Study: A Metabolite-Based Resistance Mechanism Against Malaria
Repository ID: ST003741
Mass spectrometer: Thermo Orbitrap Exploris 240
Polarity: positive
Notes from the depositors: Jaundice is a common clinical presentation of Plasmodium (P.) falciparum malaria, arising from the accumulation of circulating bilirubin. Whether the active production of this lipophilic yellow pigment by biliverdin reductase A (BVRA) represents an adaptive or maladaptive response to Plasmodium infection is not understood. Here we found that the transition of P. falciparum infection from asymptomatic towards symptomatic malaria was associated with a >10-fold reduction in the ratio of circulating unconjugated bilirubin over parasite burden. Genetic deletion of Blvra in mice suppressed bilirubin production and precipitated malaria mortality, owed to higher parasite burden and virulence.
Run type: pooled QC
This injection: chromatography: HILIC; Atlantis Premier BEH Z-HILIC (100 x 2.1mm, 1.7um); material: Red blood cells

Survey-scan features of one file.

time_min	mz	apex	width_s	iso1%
15.51	844.0539	2.7e5	10	-
15.51	839.8318	1.9e5	9	-
15.51	890.1150	1.3e5	9	-
15.51	368.2191	6.9e4	12	-
15.53	756.5005	2.1e5	15	-
15.53	756.4499	1.9e5	7	89
15.53	800.2606	1.9e5	8	-
15.53	802.4709	1.8e5	6	-
15.53	755.1984	1.3e5	7	-
15.53	758.4502	1.3e5	6	-
15.53	847.1075	1.1e5	41	-
15.53	837.2189	1.1e5	12	-
15.53	845.7183	1.0e5	13	-
15.54	839.6097	2.0e5	11	-
15.54	756.3999	1.5e5	16	-
15.54	794.2079	1.4e5	6	-
15.54	151.0962	1.2e5	299	-
15.54	756.6519	1.0e5	7	-
15.54	157.1332	6.9e4	6	-
15.56	759.2004	1.9e5	14	-
15.56	760.1481	1.4e5	20	-
15.56	800.3132	1.4e5	12	-
15.56	887.9374	1.1e5	31	-
15.56	849.3302	1.1e5	11	-
15.56	805.5285	1.0e5	7	-
15.56	887.7600	1.0e5	13	-
15.56	352.2452	7.4e4	61	-
15.57	797.6328	2.1e5	19	-
15.57	846.9422	1.5e5	13	-
15.57	845.6622	1.5e5	16	83
15.57	794.6299	1.3e5	9	-
15.57	889.1162	1.2e5	8	-
15.57	802.5773	1.2e5	7	-
15.57	885.5777	1.2e5	18	-
15.57	795.2617	1.1e5	11	-
15.57	896.9370	8.8e4	7	-
15.57	847.3318	7.6e4	7	117
15.59	840.7769	2.3e5	16	-
15.59	721.4782	2.1e5	19	-
15.59	798.7910	1.9e5	6	-
15.59	755.0485	1.9e5	16	-
15.59	805.7412	1.5e5	9	-
15.59	796.5260	1.5e5	9	-
15.59	844.9428	1.4e5	10	-
15.59	896.4078	1.2e5	17	-
15.59	845.8300	1.1e5	9	-
15.59	839.6647	1.0e5	14	-
15.60	844.2183	1.9e5	21	-
15.60	799.8390	1.4e5	25	-
15.60	795.6842	1.0e5	14	-
15.60	762.0961	8.1e4	7	-
15.62	840.7225	2.4e5	6	-
15.62	846.6063	2.0e5	6	-
15.62	797.7361	1.9e5	13	-
15.62	887.5262	1.8e5	14	-
15.62	760.0474	1.2e5	8	-
15.63	321.6997	2.2e5	9	-
15.63	838.3864	1.4e5	25	-
15.63	888.4683	1.1e5	16	-
15.63	887.1143	9.3e4	5	-
15.65	298.1868	3.9e5	8	-
15.65	758.4005	2.1e5	15	-
15.65	759.7523	1.9e5	6	-
15.65	844.1091	1.6e5	8	-
15.65	798.8412	1.4e5	8	-
15.65	759.0992	9.1e4	8	-
15.67	850.1679	2.1e5	16	-
15.67	756.5502	2.1e5	7	-
15.67	723.4785	1.7e5	7	-
15.67	799.7364	1.7e5	14	-
15.67	846.0591	8.7e4	7	-
15.68	757.7013	1.9e5	11	-
15.68	799.9440	1.8e5	47	-
15.70	844.3283	4.2e5	6	-
15.70	894.0536	3.9e5	4	-
15.70	839.8328	2.1e5	18	115
15.70	688.5016	2.1e5	5	-
15.70	838.2740	1.3e5	10	-
15.70	838.3309	1.3e5	7	-
15.70	887.8806	1.1e5	12	-
15.70	758.2998	1.1e5	7	-
15.70	98.9613	7.5e4	11	-
15.71	797.6321	2.1e5	23	-
15.71	840.8320	2.0e5	7	-
15.71	885.4085	2.0e5	6	-
15.71	837.4979	1.4e5	6	82
15.71	844.8856	1.4e5	15	-
15.71	839.7766	1.3e5	22	-
15.71	487.2124	1.2e5	5	-
15.73	721.3825	4.6e5	13	-
15.73	795.5783	2.6e5	10	-
15.73	794.1020	2.2e5	26	-
15.73	793.8924	1.5e5	27	-
15.73	832.2700	1.5e5	7	-
15.73	795.5263	1.5e5	9	-
15.73	896.0544	9.5e4	9	-
15.74	839.3324	2.0e5	25	-
15.74	799.7883	1.8e5	7	-
15.74	885.4646	1.6e5	15	-
15.74	890.1762	1.2e5	7	-
